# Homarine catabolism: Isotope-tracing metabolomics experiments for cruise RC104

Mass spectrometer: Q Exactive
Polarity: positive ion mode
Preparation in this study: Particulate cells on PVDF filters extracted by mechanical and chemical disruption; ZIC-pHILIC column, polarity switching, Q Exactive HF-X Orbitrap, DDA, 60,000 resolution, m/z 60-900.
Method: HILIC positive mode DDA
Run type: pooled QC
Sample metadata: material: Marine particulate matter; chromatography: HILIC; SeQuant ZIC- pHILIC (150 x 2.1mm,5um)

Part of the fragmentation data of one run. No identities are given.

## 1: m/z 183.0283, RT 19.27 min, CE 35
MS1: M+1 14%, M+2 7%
'155.007': 100
'136.996': 82
'178.023': 50
'160.012': 30
'154.010': 5
'136.000': 4
'118.986': 4
'183.028': 3
'153.009': 3
'135.992': 3
'134.999': 3
'110.072': 2

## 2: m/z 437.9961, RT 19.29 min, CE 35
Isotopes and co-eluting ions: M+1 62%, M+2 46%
'274.960': 100
'216.131': 86
'216.145': 53
'159.093': 21
'213.065': 20
'209.151': 19
'326.886': 18
'272.062': 17
'77.930': 16
'193.138': 16
'52.022': 16

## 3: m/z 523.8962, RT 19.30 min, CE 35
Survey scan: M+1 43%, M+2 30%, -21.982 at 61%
'216.206': 100
'272.962': 64
'301.997': 28
'272.023': 18
'64.041': 18
'271.973': 17
'400.301': 17
'474.896': 16
'367.118': 15
'184.080': 14
'155.832': 14
'215.821': 14
'63.022': 13

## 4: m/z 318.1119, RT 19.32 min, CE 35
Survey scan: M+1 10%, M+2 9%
'313.107': 100
'290.090': 83
'295.096': 71
'248.044': 45
'254.033': 22
'215.823': 19
'270.064': 16
'272.080': 15
'272.044': 15
'288.075': 13
'230.033': 12
'219.017': 12
'318.112': 9
'268.049': 9

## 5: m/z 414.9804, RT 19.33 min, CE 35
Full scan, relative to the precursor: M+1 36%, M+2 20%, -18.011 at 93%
'119.086': 100
'251.981': 93
'321.959': 33
'250.980': 30
'386.243': 28
'323.158': 26
'354.222': 26
'59.079': 24
'131.874': 23
'97.136': 21

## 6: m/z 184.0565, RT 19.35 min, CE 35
'156.008': 100
'137.997': 82
'179.024': 45
'155.007': 38
'161.041': 38
'117.051': 35
'136.996': 32
'161.013': 28
'135.062': 25
'136.046': 18
'118.035': 16
'143.030': 16
'179.051': 15
'161.059': 12

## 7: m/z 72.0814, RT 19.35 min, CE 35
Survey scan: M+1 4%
'72.081': 100
'55.055': 17
'57.058': 5
'56.050': 1

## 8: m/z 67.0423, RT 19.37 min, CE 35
'59.040': 100
'61.410': 93
'53.742': 90
'58.271': 84

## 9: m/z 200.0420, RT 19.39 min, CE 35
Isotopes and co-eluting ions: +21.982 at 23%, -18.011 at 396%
'177.026': 100
'194.987': 76
'154.010': 73
'176.980': 51
'159.016': 46
'136.000': 44
'150.976': 40
'152.974': 23
'132.966': 18
'176.951': 17
'176.989': 16
'69.071': 13
'134.963': 12
'174.847': 12

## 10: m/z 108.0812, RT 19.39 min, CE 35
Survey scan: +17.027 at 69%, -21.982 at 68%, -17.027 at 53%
'108.081': 100
'95.025': 2

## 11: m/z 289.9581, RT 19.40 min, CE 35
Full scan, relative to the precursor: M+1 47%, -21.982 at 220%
'242.248': 100
'226.985': 65
'147.183': 63
'159.096': 60
'63.910': 56

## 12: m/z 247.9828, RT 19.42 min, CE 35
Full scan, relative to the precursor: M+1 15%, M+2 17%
'154.998': 100
'178.014': 84
'224.944': 51
'173.009': 41
'206.934': 37
'217.166': 34
'198.971': 14
'203.993': 8
'242.955': 7
'209.000': 7
'180.977': 7
'235.871': 6
'222.004': 6
'102.898': 5

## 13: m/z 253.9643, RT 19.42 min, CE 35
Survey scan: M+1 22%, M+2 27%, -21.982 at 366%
'230.949': 100
'212.938': 86
'248.946': 37
'253.965': 13
'142.873': 3
'141.095': 3
'242.050': 3

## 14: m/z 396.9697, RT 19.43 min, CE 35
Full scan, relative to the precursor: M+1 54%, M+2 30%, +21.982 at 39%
'219.112': 100
'234.016': 59
'192.989': 58
'216.005': 46
'210.999': 39
'370.898': 32
'326.885': 32
'147.177': 23
'365.969': 22
'82.954': 21
'53.079': 21
'111.042': 21
'167.127': 20
'60.977': 20

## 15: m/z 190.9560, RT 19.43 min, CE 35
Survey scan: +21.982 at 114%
'190.956': 100
'116.071': 6
'117.074': 5
'72.098': 5
'83.960': 4

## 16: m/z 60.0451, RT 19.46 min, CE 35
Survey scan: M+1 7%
'60.045': 100
'60.081': 1
'60.067': 1

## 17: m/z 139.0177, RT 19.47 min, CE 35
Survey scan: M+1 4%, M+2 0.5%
'56.966': 100
'97.992': 16
'116.002': 16
'134.012': 14
'85.084': 8

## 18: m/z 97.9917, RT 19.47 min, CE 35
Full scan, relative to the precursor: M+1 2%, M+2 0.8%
'56.966': 100

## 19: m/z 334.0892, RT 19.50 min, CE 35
'288.057': 100
'306.068': 73
'286.042': 11
'311.074': 9
'175.857': 6
'216.984': 6
'276.720': 5
'322.945': 5
'304.053': 5
'221.153': 5
'206.082': 5
'92.976': 5
'105.096': 4
'104.868': 4

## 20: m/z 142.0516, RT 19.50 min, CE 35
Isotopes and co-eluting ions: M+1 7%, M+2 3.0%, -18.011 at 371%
'136.996': 100
'96.053': 32
'106.049': 20
'101.025': 20
'119.036': 16
'76.906': 13
'79.964': 12
'117.085': 12

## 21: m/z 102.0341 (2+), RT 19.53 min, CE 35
'97.008': 100
'60.958': 72
'56.966': 33
'74.097': 26
'120.024': 23
'79.018': 23
'74.061': 22
'88.024': 22
'67.511': 11
'78.998': 8
'58.066': 6
'76.516': 6
'120.032': 6
'75.198': 5

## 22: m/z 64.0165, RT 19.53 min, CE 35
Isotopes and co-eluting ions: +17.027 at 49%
'63.813': 100

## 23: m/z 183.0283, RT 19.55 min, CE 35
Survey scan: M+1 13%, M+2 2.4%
'155.007': 100
'136.996': 81
'178.023': 50
'160.012': 30
'154.010': 5
'136.000': 4
'118.986': 3
'153.010': 3
'183.029': 3
'135.992': 3
'134.999': 2

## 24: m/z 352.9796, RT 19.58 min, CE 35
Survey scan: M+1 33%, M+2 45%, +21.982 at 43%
'192.990': 100
'216.005': 77
'211.000': 52
'234.016': 52
'239.021': 20
'326.886': 20
'274.959': 17
'212.212': 15
'346.202': 14

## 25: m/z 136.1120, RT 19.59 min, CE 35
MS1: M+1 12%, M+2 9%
'136.112': 100
'121.089': 2

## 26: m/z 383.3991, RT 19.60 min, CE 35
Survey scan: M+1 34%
'218.755': 100
'266.957': 77
'290.926': 39
'308.934': 25
'218.745': 22
'72.904': 21
'248.947': 21
'184.213': 21
'185.230': 19
'122.132': 18
'69.094': 18

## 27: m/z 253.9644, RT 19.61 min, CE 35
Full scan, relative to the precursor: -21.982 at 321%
'230.949': 100
'212.938': 78
'248.947': 39
'215.010': 25
'253.964': 7
'221.834': 4
'200.213': 4
'183.942': 3
'66.911': 3
'68.015': 3
'57.904': 3
'82.878': 3
'58.913': 3
'114.050': 3

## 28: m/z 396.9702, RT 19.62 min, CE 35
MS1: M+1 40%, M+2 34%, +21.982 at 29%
'192.990': 100
'216.006': 96
'370.899': 82
'211.000': 57
'220.192': 50
'220.204': 48
'234.016': 40
'239.021': 33
'193.928': 32
'121.974': 30
'69.097': 29
'63.919': 27
'125.078': 26

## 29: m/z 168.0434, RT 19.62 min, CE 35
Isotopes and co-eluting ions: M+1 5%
'145.028': 100
'102.022': 80
'120.033': 64
'163.038': 34
'122.012': 30
'140.022': 18
'168.044': 11
'84.012': 7
'163.020': 7
'125.038': 4
'140.004': 3
'126.077': 3
'78.023': 3
'104.002': 3

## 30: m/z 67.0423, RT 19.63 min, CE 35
'67.042': 100
'57.176': 67
'58.904': 62
'54.635': 55

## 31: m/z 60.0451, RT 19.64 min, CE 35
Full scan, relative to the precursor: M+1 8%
'60.045': 100
'60.082': 1

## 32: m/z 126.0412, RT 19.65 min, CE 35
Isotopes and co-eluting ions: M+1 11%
'102.022': 100
'120.033': 89
'101.025': 85
'121.015': 74
'103.026': 65
'121.036': 49
'119.036': 45
'85.051': 27
'120.014': 21
'103.019': 20
'91.950': 13

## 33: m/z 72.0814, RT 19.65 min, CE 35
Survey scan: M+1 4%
'72.081': 100
'55.055': 16
'57.058': 6
'56.050': 1

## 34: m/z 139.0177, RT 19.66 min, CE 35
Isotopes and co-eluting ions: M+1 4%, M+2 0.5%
'56.966': 100
'134.013': 16
'116.002': 13
'97.992': 13
'73.064': 9
'120.997': 9

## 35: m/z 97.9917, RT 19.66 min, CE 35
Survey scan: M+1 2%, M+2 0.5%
'56.966': 100

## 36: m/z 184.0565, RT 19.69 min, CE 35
'156.008': 100
'137.997': 87
'179.024': 51
'161.041': 50
'155.007': 43
'136.997': 37
'117.051': 37
'161.013': 32
'135.061': 27
'136.045': 25
'118.035': 20
'143.030': 17
'179.051': 15
'119.988': 13

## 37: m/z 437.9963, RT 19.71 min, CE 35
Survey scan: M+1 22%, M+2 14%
'274.960': 100
'251.980': 21
'89.060': 21
'379.726': 20
'271.866': 20
'172.173': 16
'182.084': 15
'278.814': 15
'84.109': 15
'64.069': 15

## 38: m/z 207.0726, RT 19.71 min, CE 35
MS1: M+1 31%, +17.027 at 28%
'143.030': 100
'198.971': 73
'100.025': 37
'179.006': 33
'161.041': 23
'180.961': 23
'55.899': 18

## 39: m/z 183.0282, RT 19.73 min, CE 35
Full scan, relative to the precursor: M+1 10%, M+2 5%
'155.007': 100
'136.996': 77
'178.023': 49
'160.012': 30
'136.000': 4
'154.010': 4
'118.986': 3
'183.029': 3
'134.999': 3
'153.010': 3
'110.072': 2
'177.026': 2
'135.992': 2

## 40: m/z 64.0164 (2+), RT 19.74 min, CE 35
'106.110': 100
'64.019': 96
'126.994': 90
'89.043': 84
'80.976': 82
'55.167': 79
'82.379': 79
'116.987': 79
'72.358': 77
'59.337': 71
'55.119': 70
'53.689': 69

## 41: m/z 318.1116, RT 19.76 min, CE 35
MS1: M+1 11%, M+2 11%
'313.106': 100
'290.090': 71
'295.096': 67
'248.044': 47
'254.033': 23
'270.064': 16
'272.080': 15
'288.075': 13
'272.044': 12
'230.033': 10
'318.112': 10
'294.937': 7
'219.017': 7
'268.049': 7

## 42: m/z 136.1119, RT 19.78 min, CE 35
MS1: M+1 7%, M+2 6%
'136.112': 100
'121.089': 2

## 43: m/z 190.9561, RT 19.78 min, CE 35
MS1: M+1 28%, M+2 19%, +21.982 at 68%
'190.956': 100
'69.003': 6
'69.099': 5
'173.096': 5

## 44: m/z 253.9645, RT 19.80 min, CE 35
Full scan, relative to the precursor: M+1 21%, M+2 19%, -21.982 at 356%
'230.949': 100
'212.938': 89
'248.946': 40
'215.159': 22
'253.965': 12
'215.146': 11
'75.929': 3
'165.906': 3
'175.129': 3

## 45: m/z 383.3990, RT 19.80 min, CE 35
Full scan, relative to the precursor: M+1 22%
'266.957': 100
'218.991': 83
'290.923': 39
'308.935': 29
'289.974': 28
'272.049': 27
'193.135': 25
'192.865': 23
'138.181': 22
'95.861': 22

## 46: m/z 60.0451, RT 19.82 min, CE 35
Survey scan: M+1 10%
'60.045': 100
'60.081': 1

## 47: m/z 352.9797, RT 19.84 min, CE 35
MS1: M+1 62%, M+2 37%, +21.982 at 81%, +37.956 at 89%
'211.000': 100
'192.989': 78
'216.005': 62
'234.016': 56
'326.886': 51
'239.021': 46
'93.932': 20
'61.898': 19
'91.109': 19
'271.747': 19
'344.188': 18
'70.085': 18
'79.913': 17
'63.944': 17

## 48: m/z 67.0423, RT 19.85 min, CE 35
'67.030': 100
'67.038': 44
'67.042': 43
'67.513': 23

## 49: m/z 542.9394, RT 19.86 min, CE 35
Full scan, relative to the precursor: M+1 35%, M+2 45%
'250.981': 100
'291.961': 96
'123.011': 81
'330.353': 79
'301.305': 79
'74.926': 73
'69.917': 71
'117.116': 71
'62.018': 70

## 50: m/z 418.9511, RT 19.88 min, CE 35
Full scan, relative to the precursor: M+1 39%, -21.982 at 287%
'363.172': 100
'297.975': 76
'96.068': 65

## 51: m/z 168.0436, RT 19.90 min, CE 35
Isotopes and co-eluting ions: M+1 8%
'145.028': 100
'102.022': 84
'120.033': 70
'122.012': 32
'163.038': 31
'140.022': 17
'168.044': 10
'163.020': 8
'84.012': 7
'125.038': 5
'143.048': 5
'127.017': 4
'100.025': 3
'104.002': 3

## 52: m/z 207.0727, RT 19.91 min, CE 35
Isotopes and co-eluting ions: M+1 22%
'143.030': 100
'198.971': 79
'100.025': 38
'179.006': 27
'180.961': 23
'70.084': 18
'62.955': 17

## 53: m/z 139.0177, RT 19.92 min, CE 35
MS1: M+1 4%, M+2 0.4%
'56.966': 100
'134.013': 36
'97.992': 28
'116.002': 21
'78.039': 10
'111.886': 10

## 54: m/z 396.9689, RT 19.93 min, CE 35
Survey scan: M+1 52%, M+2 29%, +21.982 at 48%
'216.005': 100
'192.989': 87
'234.016': 62
'211.000': 54
'274.959': 41
'282.754': 29
'258.989': 28
'58.993': 27
'70.100': 25

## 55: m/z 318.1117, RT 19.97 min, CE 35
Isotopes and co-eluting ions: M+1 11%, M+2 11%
'313.106': 100
'290.090': 72
'295.096': 64
'248.044': 38
'254.033': 24
'270.064': 19
'272.044': 17
'288.075': 17
'272.080': 16
'318.111': 13
'215.809': 12
'219.017': 9
'230.032': 9
'268.049': 8

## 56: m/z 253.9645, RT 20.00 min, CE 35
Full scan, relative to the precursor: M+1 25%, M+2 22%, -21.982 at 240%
'230.949': 100
'212.938': 89
'248.947': 34
'215.149': 32
'253.965': 7
'142.147': 3
'239.797': 3
'54.961': 3
'68.949': 3
'66.010': 2

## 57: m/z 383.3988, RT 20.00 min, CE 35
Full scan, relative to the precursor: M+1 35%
'266.957': 100
'290.925': 61
'308.935': 59
'267.958': 58
'248.216': 42
'175.158': 41
'110.052': 40
'63.947': 40
'333.026': 40
'257.873': 35
'100.080': 35
'50.949': 35

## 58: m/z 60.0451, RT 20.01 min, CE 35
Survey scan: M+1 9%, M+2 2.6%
'60.045': 100
'60.082': 1

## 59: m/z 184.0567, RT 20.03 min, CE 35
'156.008': 100
'137.997': 71
'161.041': 50
'179.024': 48
'155.007': 41
'117.051': 34
'161.013': 29
'136.996': 27
'136.046': 23
'135.062': 23
'118.035': 20
'179.051': 18
'143.030': 18
'178.023': 12

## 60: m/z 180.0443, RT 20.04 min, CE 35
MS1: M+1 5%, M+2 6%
'153.009': 100
'134.999': 81
'176.025': 48
'158.015': 31
'116.989': 4

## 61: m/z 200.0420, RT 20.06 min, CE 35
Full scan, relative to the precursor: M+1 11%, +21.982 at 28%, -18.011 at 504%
'177.027': 100
'154.010': 77
'194.986': 73
'135.999': 65
'159.015': 62
'176.981': 57
'150.977': 38
'132.966': 24
'176.989': 22
'153.009': 19
'176.026': 18
'168.987': 17
'113.108': 16
'134.999': 16

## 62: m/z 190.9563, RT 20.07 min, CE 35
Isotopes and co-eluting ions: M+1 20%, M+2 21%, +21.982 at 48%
'190.956': 100
'117.074': 7
'116.071': 6
'108.905': 6
'168.805': 5
'184.978': 4
'126.072': 4

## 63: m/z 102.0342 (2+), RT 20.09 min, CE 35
'97.008': 100
'60.958': 61
'79.018': 27
'120.024': 25
'74.097': 21
'56.966': 19
'88.024': 19
'74.061': 19
'67.511': 9
'58.066': 7
'76.516': 5
'59.061': 4
'78.998': 4
'72.082': 4

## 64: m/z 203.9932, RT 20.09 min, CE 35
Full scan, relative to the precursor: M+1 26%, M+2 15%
'154.998': 100
'178.014': 60
'173.009': 30
'136.988': 7
'198.920': 6
'180.909': 5
'160.003': 5
'162.929': 5
'136.950': 3
'180.991': 3
'185.181': 3
'113.863': 3
'80.930': 3
'195.980': 2

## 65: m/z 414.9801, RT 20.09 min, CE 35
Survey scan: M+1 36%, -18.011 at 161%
'119.086': 100
'251.980': 73
'274.998': 40
'274.949': 27
'72.065': 25
'246.285': 25
'180.170': 25
'58.992': 24
'234.262': 24
'141.990': 24
'227.004': 23

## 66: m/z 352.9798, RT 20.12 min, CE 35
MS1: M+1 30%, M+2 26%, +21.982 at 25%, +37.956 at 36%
'216.005': 100
'192.989': 96
'211.000': 93
'234.016': 81
'326.885': 38
'239.021': 28
'213.123': 20
'126.871': 18
'199.827': 18
'256.856': 18
'94.114': 18

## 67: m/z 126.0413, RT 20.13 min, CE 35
'102.022': 100
'121.015': 76
'103.026': 71
'120.033': 70
'101.025': 61
'119.036': 56
'121.036': 56
'85.051': 34
'101.022': 17
'71.958': 15
'103.019': 15
'93.927': 12
'103.005': 12
'120.014': 12

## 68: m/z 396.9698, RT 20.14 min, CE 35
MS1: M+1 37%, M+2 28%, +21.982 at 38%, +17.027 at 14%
'216.005': 100
'370.898': 84
'192.989': 79
'326.887': 76
'211.000': 73
'379.367': 50
'239.021': 47
'234.016': 42
'121.135': 37
'167.992': 36
'329.908': 32
'72.020': 31
'287.937': 30
'50.988': 28

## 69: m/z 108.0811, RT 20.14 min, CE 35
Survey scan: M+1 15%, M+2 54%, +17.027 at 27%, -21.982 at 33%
'108.081': 100
'58.944': 2
'105.972': 2
'54.939': 2

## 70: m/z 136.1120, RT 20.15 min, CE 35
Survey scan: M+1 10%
'136.112': 100
'121.089': 2

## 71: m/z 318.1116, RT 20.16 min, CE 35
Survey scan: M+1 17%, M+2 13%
'313.106': 100
'290.090': 75
'295.096': 74
'248.044': 38
'254.033': 22
'272.080': 17
'288.075': 17
'270.064': 14
'272.044': 14
'318.111': 13
'230.033': 12
'219.017': 10
'201.007': 8
'286.059': 8

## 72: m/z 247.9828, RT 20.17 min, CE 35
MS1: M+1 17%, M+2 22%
'178.014': 100
'154.998': 94
'224.944': 44
'206.934': 27
'173.009': 26
'198.971': 17
'203.993': 8
'189.164': 8
'222.003': 7
'130.887': 6

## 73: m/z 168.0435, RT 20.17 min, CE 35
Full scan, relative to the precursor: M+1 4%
'145.028': 100
'102.022': 81
'120.033': 67
'163.038': 37
'122.012': 35
'140.022': 15
'168.044': 9
'84.012': 7
'163.020': 5
'125.038': 5
'104.001': 4
'143.048': 4
'127.017': 3
'119.036': 3

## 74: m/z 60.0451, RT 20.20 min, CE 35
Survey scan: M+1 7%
'60.045': 100
'60.081': 1

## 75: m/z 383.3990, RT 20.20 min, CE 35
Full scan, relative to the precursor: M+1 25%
'220.249': 100
'308.936': 79
'266.957': 69
'290.924': 54
'289.927': 53
'248.948': 50
'282.935': 49
'267.958': 47
'282.241': 44
'71.897': 43
'379.662': 42
'271.724': 41
'193.134': 39
'191.143': 38

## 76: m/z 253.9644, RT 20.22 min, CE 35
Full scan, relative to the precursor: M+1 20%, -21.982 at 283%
'212.938': 100
'230.949': 100
'248.946': 45
'253.964': 15
'131.870': 4
'193.020': 3
'78.921': 3
'89.865': 3
'213.941': 3
'51.911': 3

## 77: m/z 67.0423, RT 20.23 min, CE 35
'67.042': 100
'57.348': 61
'54.610': 58
'52.843': 57
'51.620': 51

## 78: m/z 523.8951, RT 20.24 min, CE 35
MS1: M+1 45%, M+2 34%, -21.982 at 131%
'272.962': 100
'227.037': 24
'227.050': 23
'279.291': 21
'251.225': 21
'72.088': 20
'407.266': 20
'506.690': 20
'190.969': 18
'58.960': 17
'57.016': 17

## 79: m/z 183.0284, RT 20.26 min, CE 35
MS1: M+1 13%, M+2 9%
'155.007': 100
'136.996': 81
'178.023': 48
'160.012': 30
'154.010': 5
'118.986': 4
'136.000': 3
'153.010': 3
'183.028': 3
'134.999': 3
'177.026': 2

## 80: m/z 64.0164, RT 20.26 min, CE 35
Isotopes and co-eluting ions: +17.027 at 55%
'64.019': 100
'51.514': 90
'60.555': 90
'55.228': 89

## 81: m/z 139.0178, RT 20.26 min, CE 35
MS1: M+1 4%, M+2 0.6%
'56.966': 100
'116.002': 22
'97.992': 21
'134.012': 13
'111.946': 10
'62.959': 10
'122.864': 10
'111.092': 9

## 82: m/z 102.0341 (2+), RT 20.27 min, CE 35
'97.008': 100
'60.958': 66
'56.966': 24
'88.024': 22
'74.061': 22
'79.018': 21
'120.024': 21
'74.097': 15
'78.998': 10
'67.511': 9
'58.066': 6
'72.082': 4
'59.061': 4
'123.672': 4

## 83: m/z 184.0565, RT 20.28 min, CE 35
'156.008': 100
'137.997': 91
'179.024': 52
'161.041': 51
'155.007': 45
'135.062': 34
'117.051': 33
'161.013': 30
'136.996': 28
'118.035': 26
'179.051': 23
'136.046': 19
'143.030': 16
'161.059': 13

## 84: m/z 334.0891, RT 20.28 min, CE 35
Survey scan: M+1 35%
'288.057': 100
'306.068': 77
'311.074': 18
'304.052': 10
'329.083': 8
'286.042': 8
'264.022': 7
'231.120': 6
'277.751': 6
'282.720': 6
'98.087': 5
'143.120': 5
'123.090': 5

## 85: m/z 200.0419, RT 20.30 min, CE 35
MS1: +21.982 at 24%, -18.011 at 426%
'177.026': 100
'194.987': 72
'159.016': 64
'154.010': 57
'136.000': 48
'150.977': 45
'176.981': 43
'152.974': 20
'132.966': 20
'176.025': 14
'153.009': 11
'135.992': 10
'61.021': 9
'69.075': 9

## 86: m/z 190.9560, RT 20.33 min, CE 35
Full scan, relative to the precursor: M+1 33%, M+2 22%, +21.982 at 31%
'190.956': 100
'72.103': 6
'117.074': 6
'108.905': 6
'158.989': 4
'118.048': 4
'55.928': 3

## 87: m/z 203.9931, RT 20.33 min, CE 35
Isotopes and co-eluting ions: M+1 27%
'154.998': 100
'178.014': 67
'173.009': 32
'136.988': 7
'180.909': 6
'160.004': 6
'180.992': 6
'199.003': 5
'198.919': 5
'198.987': 3
'89.013': 3
'56.022': 2

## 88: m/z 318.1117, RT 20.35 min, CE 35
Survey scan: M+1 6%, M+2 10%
'313.106': 100
'290.090': 69
'295.096': 63
'248.044': 36
'254.033': 19
'215.012': 18
'270.064': 16
'288.075': 15
'272.080': 15
'272.044': 12
'230.034': 11
'318.112': 10
'219.017': 8
'268.049': 6

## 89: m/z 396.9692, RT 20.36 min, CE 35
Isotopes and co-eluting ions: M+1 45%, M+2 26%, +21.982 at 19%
'216.005': 100
'192.990': 86
'211.000': 73
'299.128': 50
'281.028': 42
'270.784': 42
'388.745': 42
'91.981': 41
'325.091': 39
'126.968': 38
'191.869': 38
'83.959': 38
'69.091': 36
'69.089': 36

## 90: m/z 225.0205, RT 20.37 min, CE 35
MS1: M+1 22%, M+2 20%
'176.025': 100
'158.015': 67
'153.009': 67
'134.999': 58
'96.081': 17
'214.854': 13
'199.041': 13
'208.181': 10
'181.031': 10
'179.005': 7
'214.841': 5
'70.066': 4
'139.123': 4
'116.988': 3

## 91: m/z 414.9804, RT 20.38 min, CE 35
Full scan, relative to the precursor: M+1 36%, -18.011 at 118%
'219.235': 100
'119.086': 84
'251.980': 64
'274.996': 27
'155.123': 25
'122.127': 23
'78.004': 22
'58.973': 22
'119.976': 22
'106.021': 21
'68.952': 21
